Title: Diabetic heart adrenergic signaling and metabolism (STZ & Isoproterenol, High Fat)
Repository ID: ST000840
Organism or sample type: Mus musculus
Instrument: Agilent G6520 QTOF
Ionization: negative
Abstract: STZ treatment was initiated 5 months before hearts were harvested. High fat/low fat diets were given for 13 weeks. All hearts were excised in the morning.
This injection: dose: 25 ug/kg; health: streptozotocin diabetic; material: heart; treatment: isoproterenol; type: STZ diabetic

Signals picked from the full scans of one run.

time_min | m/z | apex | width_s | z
15.28 | 333.102 | 1.0e3 | 15 | -
15.31 | 258.909 | 9.7e2 | 7 | -
15.31 | 271.090 | 9.3e2 | 12 | -
15.31 | 515.260 | 9.2e2 | 14 | -
15.31 | 274.037 | 9.0e2 | 41 | -
15.33 | 289.101 | 4.7e3 | 9 | 1
15.33 | 272.042 | 2.0e3 | 7 | -
15.33 | 311.082 | 8.5e2 | 8 | -
15.34 | 327.052 | 1.2e3 | 6 | -
15.38 | 467.016 | 2.1e3 | 10 | -
15.38 | 959.940 | 1.1e3 | 132 | -
15.38 | 518.962 | 9.4e2 | 8 | -
15.38 | 520.950 | 9.1e2 | 11 | -
15.39 | 482.989 | 3.1e3 | 11 | 1
15.41 | 387.101 | 4.3e3 | 11 | -
15.41 | 274.041 | 1.1e3 | 8 | -
15.41 | 425.056 | 1.1e3 | 13 | -
15.41 | 449.264 | 8.3e2 | 10 | -
15.43 | 603.936 | 1.3e3 | 111 | -
15.43 | 388.113 | 1.1e3 | 24 | -
15.44 | 215.021 | 9.5e2 | 112 | -
15.49 | 345.072 | 1.6e3 | 29 | -
15.51 | 286.898 | 1.1e3 | 24 | -
15.53 | 258.907 | 9.5e2 | 9 | -
15.54 | 274.039 | 1.4e3 | 74 | -
15.56 | 325.014 | 1.2e3 | 14 | -
15.58 | 256.223 | 1.1e3 | 26 | -
15.58 | 529.268 | 9.7e2 | 55 | -
15.58 | 517.259 | 8.3e2 | 27 | -
15.59 | 346.021 | 1.1e3 | 11 | -
15.61 | 345.062 | 1.5e3 | 8 | -
15.63 | 308.061 | 4.1e3 | 29 | -
15.63 | 116.951 | 1.2e3 | 52 | -
15.63 | 381.971 | 9.3e2 | 18 | -
15.63 | 403.964 | 8.4e2 | 27 | -
15.64 | 182.048 | 3.7e3 | 19 | -
15.64 | 145.052 | 1.3e3 | 77 | -
15.64 | 143.038 | 1.3e3 | 23 | -
15.64 | 244.048 | 9.1e2 | 10 | -
15.64 | 501.250 | 9.1e2 | 20 | -
15.64 | 254.062 | 9.0e2 | 20 | -
15.66 | 95.955 | 1.4e3 | 15 | -
15.66 | 244.045 | 1.0e3 | 10 | -
15.68 | 272.075 | 3.3e3 | 25 | 1
15.68 | 96.963 | 2.6e3 | 19 | -
15.68 | 78.953 | 1.7e3 | 19 | -
15.68 | 470.237 | 1.4e3 | 130 | -
15.68 | 603.937 | 1.2e3 | 18 | -
15.68 | 167.027 | 9.3e2 | 21 | -
15.69 | 122.973 | 2.2e3 | 16 | -
15.71 | 242.068 | 2.5e3 | 21 | -
15.71 | 886.523 | 1.4e3 | 34 | -
15.71 | 346.015 | 1.1e3 | 21 | -
15.71 | 218.024 | 8.8e2 | 24 | -
15.71 | 444.222 | 8.6e2 | 17 | -
15.73 | 515.265 | 1.1e3 | 27 | -
15.73 | 288.052 | 9.9e2 | 28 | -
15.74 | 366.000 | 1.2e3 | 11 | -
15.76 | 345.069 | 1.4e3 | 13 | -
15.76 | 938.968 | 9.6e2 | 279 | -
15.78 | 472.231 | 1.0e3 | 112 | -
15.81 | 255.062 | 1.4e3 | 15 | -
15.87 | 603.935 | 1.0e3 | 7 | -
15.89 | 156.930 | 9.0e2 | 18 | -
15.97 | 487.262 | 2.7e3 | 241 | -
15.99 | 463.257 | 9.6e2 | 27 | -
16.01 | 249.020 | 1.0e3 | 45 | -
16.06 | 233.912 | 1.0e3 | 17 | -
16.09 | 714.139 | 1.5e3 | 13 | -
16.09 | 501.246 | 8.4e2 | 16 | -
16.12 | 515.262 | 1.1e3 | 20 | 1
16.14 | 215.021 | 8.8e2 | 42 | -
16.16 | 288.895 | 9.1e2 | 23 | -
16.17 | 513.274 | 1.2e3 | 108 | -
16.17 | 488.260 | 1.0e3 | 57 | -
16.17 | 194.897 | 9.2e2 | 7 | -
16.19 | 197.958 | 1.2e3 | 14 | -
16.19 | 916.435 | 1.1e3 | 9 | 2
16.19 | 408.263 | 8.3e2 | 23 | -
16.21 | 210.918 | 1.2e3 | 33 | -
16.21 | 161.984 | 1.1e3 | 14 | -
16.22 | 78.953 | 3.1e3 | 12 | -
16.26 | 327.007 | 8.5e2 | 25 | -
16.29 | 177.958 | 1.2e3 | 14 | -
16.34 | 344.019 | 1.2e3 | 21 | -
16.34 | 288.897 | 1.1e3 | 15 | -
16.36 | 207.057 | 1.4e3 | 19 | -
16.37 | 463.258 | 8.9e2 | 12 | -
16.41 | 503.250 | 1.2e3 | 25 | -
16.41 | 515.262 | 8.8e2 | 8 | -
16.42 | 194.897 | 1.2e3 | 13 | -
16.46 | 327.009 | 8.3e2 | 24 | -
16.49 | 444.221 | 8.5e2 | 59 | -
16.50 | 174.945 | 8.6e2 | 49 | -
16.52 | 194.902 | 8.7e2 | 5 | -
16.54 | 345.073 | 1.4e3 | 106 | -
16.57 | 249.023 | 1.2e3 | 18 | -
16.59 | 116.950 | 1.3e3 | 51 | -
16.62 | 714.139 | 2.0e3 | 17 | 1
16.65 | 282.239 | 9.2e2 | 21 | -
16.67 | 461.254 | 1.5e3 | 110 | -
16.67 | 515.259 | 8.8e2 | 8 | -
16.67 | 214.902 | 8.7e2 | 11 | -
16.70 | 233.913 | 1.6e3 | 30 | -
16.70 | 194.897 | 1.2e3 | 12 | -
16.74 | 247.029 | 1.7e3 | 128 | -
16.74 | 196.895 | 1.0e3 | 31 | -
16.75 | 274.039 | 1.5e3 | 25 | -
16.75 | 122.960 | 1.5e3 | 143 | -
16.82 | 194.895 | 1.2e3 | 6 | -
16.85 | 248.959 | 8.9e2 | 44 | -
16.92 | 327.005 | 8.9e2 | 42 | -
16.94 | 174.946 | 8.9e2 | 7 | -
16.99 | 325.009 | 1.7e3 | 176 | -
17.00 | 603.937 | 1.2e3 | 87 | -
17.00 | 515.263 | 8.6e2 | 17 | -
17.04 | 194.898 | 1.4e3 | 44 | -
17.05 | 249.021 | 8.6e2 | 54 | -
17.07 | 1112.949 | 1.1e3 | 528 | -
17.07 | 176.035 | 8.4e2 | 20 | -
17.09 | 196.893 | 1.1e3 | 14 | -
17.09 | 390.236 | 9.4e2 | 40 | -
17.10 | 449.273 | 9.3e2 | 43 | -
17.17 | 434.274 | 8.4e2 | 14 | -
17.20 | 174.946 | 9.8e2 | 21 | -
17.28 | 156.935 | 1.0e3 | 55 | -
17.35 | 280.222 | 1.3e3 | 153 | -
17.38 | 256.223 | 1.0e3 | 134 | -
17.38 | 435.261 | 9.0e2 | 16 | -
17.38 | 431.211 | 8.6e2 | 5 | -
17.43 | 268.886 | 8.6e2 | 45 | -
17.47 | 274.038 | 1.1e3 | 51 | -
17.50 | 959.937 | 8.9e2 | 21 | -
17.52 | 390.235 | 8.9e2 | 17 | -
17.53 | 488.263 | 8.9e2 | 35 | -
17.53 | 155.936 | 8.4e2 | 51 | -
17.55 | 434.278 | 1.0e3 | 92 | -
17.57 | 156.934 | 1.1e3 | 78 | -
17.60 | 247.028 | 1.6e3 | 58 | -
17.62 | 461.252 | 1.6e3 | 38 | -
17.62 | 173.947 | 1.2e3 | 100 | -
17.62 | 447.254 | 1.0e3 | 196 | -
17.65 | 449.271 | 1.1e3 | 170 | -
17.65 | 336.880 | 8.9e2 | 16 | -
17.65 | 343.195 | 8.4e2 | 7 | -
17.70 | 310.887 | 1.2e3 | 51 | -
17.70 | 503.254 | 9.3e2 | 56 | -
17.72 | 287.897 | 1.2e3 | 41 | -
17.72 | 463.253 | 1.1e3 | 40 | -
17.72 | 156.936 | 8.9e2 | 16 | -
17.75 | 173.945 | 9.5e2 | 6 | -
17.80 | 433.277 | 2.8e3 | 300 | -
17.80 | 194.900 | 1.1e3 | 13 | -
17.86 | 134.883 | 9.3e2 | 18 | -
17.88 | 434.280 | 8.5e2 | 8 | -
17.90 | 407.262 | 2.8e3 | 233 | -
17.90 | 390.236 | 1.0e3 | 69 | -
17.90 | 203.056 | 9.6e2 | 5 | -
17.90 | 473.257 | 8.6e2 | 10 | -
17.98 | 116.948 | 1.4e3 | 38 | -
17.98 | 408.264 | 9.3e2 | 48 | -
18.00 | 136.928 | 2.2e3 | 159 | -
18.01 | 214.903 | 1.7e3 | 94 | -
18.01 | 315.165 | 1.3e3 | 11 | -
18.01 | 217.073 | 1.2e3 | 19 | -
18.08 | 210.919 | 2.3e3 | 127 | -
18.08 | 307.066 | 9.6e2 | 9 | -
18.08 | 345.075 | 8.7e2 | 29 | -
18.10 | 233.912 | 3.3e3 | 114 | -
18.10 | 229.070 | 2.9e3 | 45 | -
18.10 | 239.020 | 1.9e3 | 13 | -
18.11 | 239.022 | 2.4e3 | 7 | -
18.16 | 447.041 | 1.9e3 | 11 | -
18.18 | 408.264 | 8.9e2 | 18 | -
18.20 | 196.893 | 1.5e3 | 92 | -
18.20 | 463.015 | 1.2e3 | 13 | -
18.20 | 434.276 | 9.5e2 | 23 | -
18.21 | 253.037 | 4.5e3 | 22 | -
18.21 | 252.041 | 3.0e3 | 11 | -
18.23 | 116.948 | 1.2e3 | 22 | -
18.26 | 352.066 | 3.5e3 | 8 | 1
18.28 | 938.964 | 9.6e2 | 49 | -
18.30 | 208.923 | 4.8e3 | 119 | -
18.30 | 288.895 | 3.4e3 | 100 | -
18.30 | 320.059 | 1.9e3 | 14 | -
18.30 | 231.085 | 1.3e3 | 24 | -
18.30 | 307.061 | 1.0e3 | 9 | -
18.31 | 828.960 | 1.5e3 | 199 | -
18.31 | 268.887 | 1.0e3 | 67 | -
18.31 | 340.041 | 9.0e2 | 14 | -
18.33 | 281.030 | 2.1e3 | 9 | -
18.33 | 177.024 | 1.4e3 | 21 | -
18.35 | 134.887 | 1.0e3 | 25 | -
18.35 | 959.940 | 9.2e2 | 70 | -
18.36 | 336.882 | 1.3e3 | 78 | -
18.38 | 310.886 | 1.7e3 | 64 | 1
18.38 | 194.898 | 1.6e3 | 20 | -
18.38 | 307.065 | 8.6e2 | 11 | -
18.41 | 287.897 | 1.4e3 | 58 | -
18.43 | 259.108 | 1.6e3 | 12 | -
18.44 | 292.877 | 2.7e3 | 78 | 1
18.44 | 364.873 | 1.4e3 | 69 | -
18.44 | 340.045 | 8.9e2 | 11 | -
18.46 | 234.910 | 3.1e3 | 104 | -
18.46 | 463.250 | 1.1e3 | 48 | -
18.48 | 275.087 | 9.2e2 | 12 | -
18.51 | 377.123 | 1.1e3 | 8 | -
18.51 | 434.280 | 9.8e2 | 24 | -
18.53 | 174.945 | 1.2e3 | 64 | -
18.53 | 377.118 | 1.1e3 | 9 | -
18.53 | 447.253 | 8.9e2 | 36 | -
18.54 | 245.991 | 9.6e2 | 8 | -
18.54 | 262.994 | 8.6e2 | 5 | -
18.56 | 232.066 | 1.9e3 | 5 | -
18.56 | 227.054 | 1.8e3 | 6 | -
18.56 | 408.264 | 9.4e2 | 59 | -
18.58 | 309.087 | 1.7e3 | 15 | -
18.58 | 243.083 | 9.2e2 | 6 | -
18.59 | 461.252 | 1.8e3 | 78 | -
18.59 | 144.058 | 1.3e3 | 9 | -
18.59 | 247.033 | 1.1e3 | 11 | -
18.61 | 231.053 | 2.6e3 | 6 | -
18.61 | 145.053 | 1.3e3 | 9 | -
18.61 | 170.035 | 1.2e3 | 9 | -
18.63 | 116.951 | 1.1e3 | 16 | -
18.64 | 828.963 | 1.3e3 | 85 | -
18.66 | 218.055 | 3.9e3 | 9 | -
18.66 | 71.009 | 2.4e3 | 10 | -
18.66 | 205.059 | 1.2e3 | 12 | -
18.69 | 635.098 | 1.3e3 | 8 | -
18.69 | 173.947 | 1.1e3 | 46 | -
18.69 | 156.021 | 1.1e3 | 8 | -
18.71 | 203.049 | 3.3e3 | 6 | -
18.71 | 322.031 | 1.3e3 | 8 | -
18.71 | 112.039 | 1.2e3 | 6 | -
18.73 | 88.034 | 1.4e3 | 8 | -
18.74 | 114.012 | 1.5e3 | 9 | -
18.74 | 219.056 | 9.1e2 | 5 | -
18.74 | 132.022 | 8.9e2 | 7 | -
18.76 | 233.058 | 1.2e3 | 6 | -
18.76 | 457.123 | 1.2e3 | 9 | -
18.76 | 434.278 | 8.9e2 | 100 | -
18.78 | 628.032 | 3.8e3 | 10 | -
18.78 | 644.004 | 2.4e3 | 9 | 1
18.78 | 338.112 | 1.1e3 | 8 | -
18.79 | 161.035 | 3.2e3 | 7 | 1
18.79 | 177.029 | 1.4e3 | 9 | -
18.79 | 328.965 | 1.3e3 | 6 | -
18.79 | 126.048 | 1.1e3 | 8 | -
18.81 | 82.060 | 2.6e3 | 6 | -
18.81 | 250.991 | 1.7e3 | 7 | -
18.81 | 103.033 | 1.4e3 | 5 | -
18.81 | 148.027 | 1.3e3 | 6 | -
18.81 | 443.109 | 9.9e2 | 9 | -
18.81 | 303.035 | 8.4e2 | 7 | -
18.83 | 145.043 | 3.0e3 | 8 | -
18.83 | 536.049 | 1.7e3 | 9 | -
18.83 | 413.098 | 1.6e3 | 8 | -
18.84 | 173.071 | 3.1e3 | 8 | -
18.86 | 288.028 | 1.9e3 | 6 | -
18.86 | 159.057 | 1.0e3 | 7 | -
18.86 | 322.995 | 8.4e2 | 7 | -
18.88 | 315.952 | 1.6e3 | 25 | -
18.88 | 138.982 | 1.4e3 | 6 | -
18.88 | 316.951 | 1.2e3 | 22 | -
18.89 | 983.972 | 1.1e3 | 10 | -
18.91 | 157.002 | 1.5e3 | 13 | -
18.91 | 125.089 | 9.2e2 | 7 | -
18.93 | 386.952 | 3.8e3 | 11 | 1
18.93 | 278.024 | 3.4e3 | 11 | -
18.93 | 238.979 | 9.7e2 | 16 | -
18.93 | 201.102 | 9.3e2 | 9 | -
18.94 | 154.985 | 4.5e3 | 16 | -
18.94 | 565.025 | 2.2e3 | 14 | -
18.94 | 174.961 | 2.2e3 | 15 | -
18.94 | 237.977 | 1.7e3 | 25 | -
18.94 | 542.048 | 1.6e3 | 7 | -
18.94 | 158.005 | 1.5e3 | 12 | -
18.94 | 72.988 | 1.3e3 | 16 | -
18.96 | 170.960 | 2.3e3 | 15 | -
18.96 | 313.955 | 2.1e3 | 30 | -
18.96 | 74.018 | 1.1e3 | 16 | -
18.96 | 572.056 | 1.0e3 | 12 | -
18.98 | 190.961 | 1.1e3 | 15 | -
18.98 | 198.985 | 1.0e3 | 4 | -
18.98 | 134.886 | 8.7e2 | 17 | -
18.99 | 136.976 | 2.0e3 | 16 | -
19.01 | 117.004 | 1.3e3 | 10 | -
19.11 | 235.979 | 3.5e3 | 26 | -
19.12 | 461.253 | 1.6e3 | 29 | -
19.16 | 395.071 | 3.2e3 | 11 | 1
19.16 | 116.954 | 1.0e3 | 8 | -
19.16 | 463.248 | 1.0e3 | 13 | -
19.17 | 582.039 | 4.0e3 | 9 | 1
19.17 | 122.960 | 1.1e3 | 71 | -
19.17 | 233.913 | 1.1e3 | 11 | -
19.19 | 338.052 | 2.5e3 | 10 | -
19.19 | 261.027 | 2.4e3 | 10 | -
19.19 | 598.012 | 1.4e3 | 11 | -
19.19 | 132.022 | 1.1e3 | 8 | -
19.19 | 146.035 | 9.4e2 | 8 | -
19.21 | 354.043 | 1.1e3 | 6 | -
19.22 | 316.957 | 1.1e3 | 8 | -
19.22 | 354.039 | 8.9e2 | 7 | -
19.22 | 447.256 | 8.6e2 | 31 | -
19.24 | 480.992 | 2.2e3 | 7 | -
19.24 | 392.927 | 2.0e3 | 28 | 1
19.24 | 288.951 | 1.7e3 | 7 | -
19.24 | 489.020 | 1.7e3 | 9 | -
19.24 | 496.965 | 1.0e3 | 10 | -
19.24 | 536.076 | 8.4e2 | 11 | -
19.26 | 286.955 | 3.8e3 | 10 | -
19.26 | 392.932 | 2.5e3 | 10 | -
19.26 | 168.973 | 2.5e3 | 8 | -
19.26 | 302.936 | 1.1e3 | 9 | -
19.26 | 160.953 | 9.8e2 | 12 | -
19.26 | 824.112 | 9.0e2 | 11 | -
19.27 | 462.925 | 3.1e3 | 9 | -
19.27 | 587.087 | 2.6e3 | 9 | -
19.27 | 444.915 | 1.9e3 | 10 | 1
19.27 | 332.967 | 1.4e3 | 8 | -
19.27 | 1035.972 | 1.3e3 | 8 | 1
19.27 | 410.946 | 1.2e3 | 8 | -
19.27 | 348.930 | 1.2e3 | 7 | -
19.27 | 618.062 | 1.0e3 | 11 | -
19.27 | 305.027 | 1.0e3 | 13 | -
19.29 | 822.076 | 2.3e3 | 14 | 1
19.29 | 438.963 | 1.3e3 | 10 | -
19.31 | 78.953 | 4.0e3 | 14 | -
19.31 | 422.989 | 2.6e3 | 13 | -
19.31 | 587.083 | 2.5e3 | 9 | -
19.31 | 424.952 | 1.5e3 | 8 | -
19.31 | 351.038 | 1.2e3 | 10 | -
19.31 | 252.945 | 9.7e2 | 9 | -
19.31 | 152.983 | 9.5e2 | 13 | -
19.31 | 938.966 | 9.4e2 | 141 | -
19.31 | 792.104 | 9.3e2 | 14 | -
19.32 | 300.035 | 3.9e3 | 10 | -
19.32 | 230.950 | 1.3e3 | 7 | -
19.32 | 371.001 | 1.1e3 | 10 | -
19.32 | 978.113 | 9.8e2 | 8 | 1
19.34 | 192.978 | 4.6e3 | 11 | -
19.34 | 364.987 | 2.4e3 | 9 | -
19.34 | 290.927 | 2.0e3 | 7 | -
19.34 | 366.949 | 1.3e3 | 8 | -
19.34 | 313.958 | 9.5e2 | 15 | -
19.36 | 386.918 | 2.9e3 | 9 | -
19.36 | 404.921 | 2.8e3 | 10 | -
19.36 | 391.554 | 2.5e3 | 14 | 2
19.36 | 807.095 | 2.3e3 | 12 | -
19.36 | 529.080 | 1.8e3 | 10 | -
19.36 | 290.930 | 1.6e3 | 8 | -
19.36 | 380.955 | 1.0e3 | 8 | -
19.36 | 464.895 | 9.7e2 | 8 | -
19.37 | 437.037 | 2.2e3 | 6 | -
19.39 | 198.989 | 1.3e3 | 12 | -
19.39 | 288.895 | 1.3e3 | 17 | -
19.39 | 264.025 | 1.0e3 | 11 | -
19.39 | 243.022 | 8.7e2 | 11 | -
19.41 | 111.001 | 2.0e3 | 8 | -
19.41 | 431.016 | 1.8e3 | 13 | -
19.41 | 513.028 | 1.4e3 | 11 | -
19.41 | 272.870 | 9.9e2 | 55 | -
19.42 | 172.998 | 5.0e3 | 11 | -
19.42 | 554.092 | 1.9e3 | 7 | -
19.42 | 129.011 | 1.9e3 | 7 | -
19.42 | 495.046 | 1.3e3 | 12 | -
19.42 | 272.873 | 8.4e2 | 8 | -
19.44 | 332.964 | 1.4e3 | 10 | -
19.44 | 519.030 | 1.3e3 | 7 | -
19.44 | 262.995 | 1.1e3 | 11 | -
19.46 | 489.021 | 3.8e3 | 8 | 1
19.46 | 302.930 | 1.0e3 | 10 | -
19.46 | 168.981 | 9.0e2 | 17 | -
19.46 | 414.958 | 8.4e2 | 14 | -
19.47 | 286.954 | 3.0e3 | 9 | -
19.47 | 481.021 | 2.7e3 | 6 | 1
19.47 | 511.002 | 1.0e3 | 9 | -
19.49 | 234.908 | 1.5e3 | 34 | -
19.49 | 225.033 | 1.1e3 | 7 | -
19.51 | 275.009 | 1.9e3 | 9 | -
19.52 | 134.038 | 4.6e3 | 8 | -
19.52 | 435.048 | 2.8e3 | 27 | -
19.54 | 206.057 | 4.0e3 | 9 | -
19.54 | 564.030 | 2.5e3 | 7 | 1
19.54 | 194.897 | 2.2e3 | 49 | -
19.54 | 552.078 | 1.7e3 | 7 | -
19.54 | 266.078 | 1.3e3 | 9 | -
19.54 | 486.055 | 8.6e2 | 9 | -
19.56 | 266.927 | 4.9e3 | 8 | -
19.56 | 326.895 | 2.0e3 | 6 | -
19.56 | 324.934 | 1.6e3 | 7 | -
19.56 | 356.974 | 1.2e3 | 8 | -
19.56 | 316.962 | 9.4e2 | 4 | -
19.56 | 213.001 | 8.8e2 | 6 | -
19.56 | 259.908 | 8.6e2 | 40 | -
19.56 | 176.901 | 8.5e2 | 8 | -
19.57 | 118.935 | 4.6e3 | 9 | -
19.57 | 480.047 | 2.7e3 | 6 | -
19.57 | 110.978 | 2.1e3 | 5 | -
